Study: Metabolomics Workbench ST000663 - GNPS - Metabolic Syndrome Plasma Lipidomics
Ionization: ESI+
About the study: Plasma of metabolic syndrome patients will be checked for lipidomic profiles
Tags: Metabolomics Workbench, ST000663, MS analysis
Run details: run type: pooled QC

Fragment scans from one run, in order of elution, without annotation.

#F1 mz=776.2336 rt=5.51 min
147.064 [2] 149.044 [3] 207.032 [3] 221.084 [3] 223.063 [18] 225.041 [2] 266.998 [12] 281.051 [37] 285.009 [4] 297.082 [18] 299.061 [10] 341.018 [32] 355.069 [83] 359.027 [8] 371.101 [100] 389.111 [8] 415.036 [8] 429.088 [58] 445.119 [60] 503.106 [40] 519.136 [16] 725.161 [3] 741.193 [37] 773.733 [2] 776.228 [83]

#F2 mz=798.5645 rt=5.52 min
149.022 [1] 184.072 [17] 279.158 [1] 352.364 [1] 391.281 [4] 463.007 [1] 512.342 [1] 613.088 [1] 613.107 [1] 615.491 [2] 625.073 [1] 796.127 [1] 798.557 [100]

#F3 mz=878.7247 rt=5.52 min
184.072 [6] 431.352 [14] 432.351 [4] 601.515 [100] 843.586 [3] 861.548 [19] 878.722 [4]

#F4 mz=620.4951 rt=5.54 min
104.106 [3] 104.110 [8] 525.211 [11] 560.336 [11] 620.499 [100]

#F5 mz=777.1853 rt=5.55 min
149.046 [6] 207.033 [5] 221.085 [5] 223.064 [25] 224.065 [10] 267.000 [16] 268.000 [8] 281.052 [46] 282.053 [29] 285.010 [6] 297.084 [22] 298.084 [15] 299.063 [13] 300.062 [8] 341.019 [37] 342.020 [29] 355.071 [94] 356.072 [83] 359.030 [9] 360.030 [6] 371.102 [100] 372.103 [96] 389.113 [7] 390.114 [7] 415.035 [8] 416.037 [9] 429.090 [51] 430.091 [63] 445.121 [50] 446.123 [64] 503.109 [27] 504.109 [50] 519.140 [10] 520.140 [19] 726.166 [5] 742.197 [59]

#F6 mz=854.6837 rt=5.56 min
113.135 [2] 121.026 [3] 149.024 [24] 162.030 [3] 167.033 [12] 184.070 [10] 261.132 [2] 261.155 [8] 279.157 [9] 391.284 [100] 429.372 [50] 447.344 [6] 447.371 [3] 506.243 [4] 767.545 [4] 810.486 [14] 810.518 [3] 836.613 [10] 836.640 [4] 854.671 [3]

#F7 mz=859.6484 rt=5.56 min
100.114 [22] 101.118 [2] 184.075 [23] 301.140 [7] 413.261 [100] 469.320 [8] 469.357 [16] 686.058 [9] 772.565 [4] 799.153 [35] 801.571 [4] 859.650 [94]

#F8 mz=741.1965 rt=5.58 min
73.052 [6] 147.075 [3] 149.047 [5] 184.068 [17] 184.081 [6] 185.077 [11] 221.087 [12] 225.036 [3] 281.053 [82] 299.063 [34] 299.077 [5] 341.014 [55] 355.070 [26] 415.014 [3] 415.041 [26] 429.080 [51] 429.110 [3] 502.326 [23] 503.109 [100] 526.320 [6] 558.478 [13] 682.485 [18] 691.490 [4] 692.500 [11] 693.457 [25] 725.175 [7] 730.563 [37] 731.538 [11] 731.561 [20] 732.531 [11] 732.548 [7] 733.595 [7] 741.201 [17]

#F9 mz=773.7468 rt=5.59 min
184.073 [100] 383.333 [10] 715.593 [21] 731.546 [21]

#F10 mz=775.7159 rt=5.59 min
125.007 [4] 184.074 [100] 185.080 [20] 223.061 [15] 266.997 [16] 281.051 [12] 297.083 [16] 341.008 [7] 355.068 [45] 371.097 [81] 389.107 [15] 415.024 [6] 415.039 [5] 429.077 [5] 429.091 [19] 429.117 [5] 445.116 [46] 479.324 [5] 503.091 [11] 503.110 [31] 518.332 [4] 519.134 [24] 716.583 [5] 730.550 [14] 741.179 [19] 741.216 [17] 757.570 [7]

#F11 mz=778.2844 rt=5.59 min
149.044 [7] 223.064 [24] 224.064 [8] 225.061 [8] 266.998 [13] 268.995 [9] 281.051 [41] 282.051 [18] 283.050 [26] 297.083 [22] 298.083 [9] 299.072 [21] 341.018 [30] 342.018 [17] 343.016 [28] 355.070 [88] 356.071 [52] 357.068 [84] 359.028 [7] 371.102 [100] 372.102 [59] 373.100 [97] 389.111 [7] 417.036 [9] 429.089 [39] 430.089 [29] 431.087 [64] 445.120 [43] 446.121 [31] 447.119 [71] 503.108 [20] 504.108 [18] 505.106 [52] 519.139 [8] 521.136 [20] 743.193 [82]

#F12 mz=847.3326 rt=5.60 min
88.075 [3] 88.114 [100] 89.116 [7] 847.329 [100]
